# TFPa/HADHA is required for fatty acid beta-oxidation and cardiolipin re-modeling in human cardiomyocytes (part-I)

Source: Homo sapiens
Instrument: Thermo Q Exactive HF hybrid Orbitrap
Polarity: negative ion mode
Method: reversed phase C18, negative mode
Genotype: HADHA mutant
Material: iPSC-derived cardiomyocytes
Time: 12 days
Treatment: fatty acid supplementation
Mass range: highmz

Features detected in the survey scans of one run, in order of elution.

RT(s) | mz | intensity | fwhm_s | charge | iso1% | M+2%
226 | 1231.164 | 2.8e4 | 1 | 1 | 122 | -
226 | 1637.436 | 2.8e4 | 3 | - | - | -
226 | 1200.660 | 2.8e4 | 3 | 2 | 94 | -
226 | 1841.498 | 2.8e4 | 3 | 1 | 170 | -
226 | 1616.944 | 2.7e4 | 3 | 2 | 114 | -
226 | 1620.424 | 2.7e4 | 3 | 2 | 126 | -
226 | 1994.699 | 2.7e4 | 3 | 1 | 110 | -
226 | 1807.512 | 2.7e4 | 2 | 2 | 159 | -
226 | 1618.922 | 2.7e4 | 3 | 1 | 138 | -
226 | 1627.925 | 2.7e4 | 3 | 1 | 84 | 82
226 | 1563.258 | 2.7e4 | 1 | - | - | -
226 | 1839.993 | 2.6e4 | 3 | 1 | 130 | 104
226 | 1807.011 | 2.6e4 | 3 | 1 | 166 | -
226 | 1226.700 | 2.6e4 | 2 | 2 | 178 | -
226 | 1665.418 | 2.5e4 | 3 | 1 | 95 | -
226 | 1558.935 | 2.4e4 | 1 | - | - | -
226 | 1608.921 | 2.4e4 | 2 | 1 | 139 | -
226 | 1651.910 | 2.4e4 | 3 | 1 | 124 | -
226 | 1661.914 | 2.3e4 | 3 | 1 | 103 | -
226 | 1638.919 | 2.3e4 | 3 | - | - | -
226 | 1258.175 | 2.2e4 | 3 | - | - | -
226 | 1674.409 | 2.2e4 | 4 | - | - | -
226 | 1550.474 | 2.1e4 | 2 | - | - | -
226 | 1590.031 | 1.4e5 | 1 | 1 | 94 | 104
226 | 1223.178 | 8.7e4 | 3 | 2 | 105 | -
226 | 1922.218 | 5.9e4 | 2 | - | - | -
226 | 1935.171 | 5.7e4 | 2 | - | - | -
226 | 1616.453 | 5.5e4 | 3 | 1 | 56 | -
226 | 1927.843 | 5.0e4 | 1 | 1 | 168 | -
226 | 1225.637 | 4.2e4 | 3 | 1 | 57 | 52
226 | 1581.448 | 4.0e4 | 2 | 1 | 72 | -
226 | 1766.527 | 4.0e4 | 2 | 1 | 75 | -
226 | 1238.195 | 3.1e4 | 3 | - | - | -
226 | 1624.434 | 2.9e4 | 3 | 2 | 159 | -
226 | 1924.225 | 2.8e4 | 2 | - | - | -
226 | 1262.703 | 2.5e4 | 3 | 1 | 104 | -
226 | 1854.505 | 2.5e4 | 2 | - | - | -
226 | 1826.014 | 2.4e4 | 3 | 1 | 120 | 86
226 | 1846.013 | 2.4e4 | 2 | - | - | -
226 | 1864.498 | 2.3e4 | 2 | - | - | -
